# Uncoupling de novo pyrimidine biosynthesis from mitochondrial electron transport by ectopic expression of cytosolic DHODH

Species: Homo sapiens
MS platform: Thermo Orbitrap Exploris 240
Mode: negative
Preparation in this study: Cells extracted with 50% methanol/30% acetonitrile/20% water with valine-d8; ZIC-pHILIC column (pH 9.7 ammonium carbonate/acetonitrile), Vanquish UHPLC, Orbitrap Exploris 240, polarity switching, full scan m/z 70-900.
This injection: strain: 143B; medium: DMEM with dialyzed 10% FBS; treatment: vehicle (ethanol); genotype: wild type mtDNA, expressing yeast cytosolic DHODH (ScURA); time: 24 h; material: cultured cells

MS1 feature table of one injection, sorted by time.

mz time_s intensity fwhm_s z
129.056 415 4.6e5 39 -
368.054 415 2.3e5 5 -
237.125 416 9.0e5 45 -
269.212 416 5.7e5 11 -
366.057 416 4.7e5 7 -
202.083 416 2.7e5 11 -
305.045 416 2.6e5 9 -
185.155 416 1.9e5 12 -
143.108 416 1.6e5 11 -
60.986 417 6.1e5 11 -
226.862 417 4.5e5 14 -
136.892 417 1.5e5 19 -
60.995 418 8.5e5 5 -
253.217 418 3.9e5 11 -
157.087 418 2.3e5 47 -
269.249 418 1.6e5 17 -
178.007 419 3.1e5 6 -
76.970 419 2.0e5 5 -
101.061 420 1.3e6 19 -
61.000 420 6.0e5 9 -
808.119 420 4.8e5 11 -
176.010 421 1.1e6 10 -
197.808 421 5.1e5 9 -
202.072 421 5.1e5 11 -
277.051 421 3.7e5 16 -
293.010 421 2.3e5 12 -
275.054 422 1.1e6 13 -
403.555 422 7.9e5 9 2
226.863 422 5.0e5 21 -
163.062 422 2.8e5 24 -
241.217 422 2.4e5 17 -
329.006 422 2.3e5 8 -
60.986 423 5.6e5 7 -
294.069 423 3.4e5 17 -
215.025 423 2.9e5 7 -
292.072 424 8.1e5 24 -
306.100 424 5.7e5 6 -
317.050 424 4.5e5 7 -
215.040 424 4.1e5 12 -
412.087 424 3.5e5 7 -
165.041 424 3.3e5 10 -
121.030 424 2.5e5 9 -
94.981 425 1.4e6 21 -
74.025 425 1.4e6 9 -
375.153 425 8.1e5 11 -
231.099 425 6.2e5 10 -
161.057 425 3.7e5 11 -
185.118 425 2.7e5 55 -
433.112 425 2.3e5 9 -
102.056 425 2.0e5 28 -
72.009 425 1.6e5 4 -
60.981 425 1.5e5 7 -
283.259 426 1.9e5 8 -
400.131 426 1.9e5 7 -
60.979 426 1.4e5 10 -
212.054 427 2.6e5 11 -
213.186 427 1.6e5 14 -
171.006 428 1.5e6 6 -
200.054 428 4.7e5 10 -
281.073 428 2.2e5 10 -
124.007 429 9.8e5 6 -
364.118 429 1.4e5 7 -
166.054 430 9.7e5 36 -
377.001 430 1.8e5 6 -
265.048 430 1.3e5 4 -
89.043 431 2.1e5 38 -
115.004 431 2.4e5 40 -
428.215 431 1.6e5 6 -
381.110 432 8.9e5 8 1
192.988 432 2.2e5 13 -
197.022 433 7.3e5 11 -
182.964 433 6.3e5 85 -
257.240 433 3.1e5 33 -
346.127 433 2.8e5 11 -
428.109 433 1.8e5 7 -
199.000 433 1.6e5 7 -
693.262 434 4.1e5 6 -
68.996 434 2.3e5 7 -
60.981 434 2.2e5 24 -
458.141 434 1.8e5 8 -
329.120 434 1.6e5 6 -
418.148 434 1.4e5 7 -
242.080 435 1.3e6 15 -
256.096 435 1.1e6 10 -
304.071 435 6.0e5 10 -
165.019 435 4.7e5 19 -
282.065 435 2.9e5 15 -
78.959 435 2.7e5 13 -
401.075 435 2.7e5 7 -
367.112 435 2.1e5 15 -
184.961 435 1.9e5 16 -
316.117 436 5.7e5 10 -
307.115 436 3.2e5 21 -
83.014 436 1.5e5 10 -
99.009 436 1.4e5 7 -
376.137 436 1.4e5 7 -
101.024 437 1.5e6 16 -
328.117 437 9.5e5 12 -
131.035 437 5.2e5 15 -
354.072 437 2.7e5 17 -
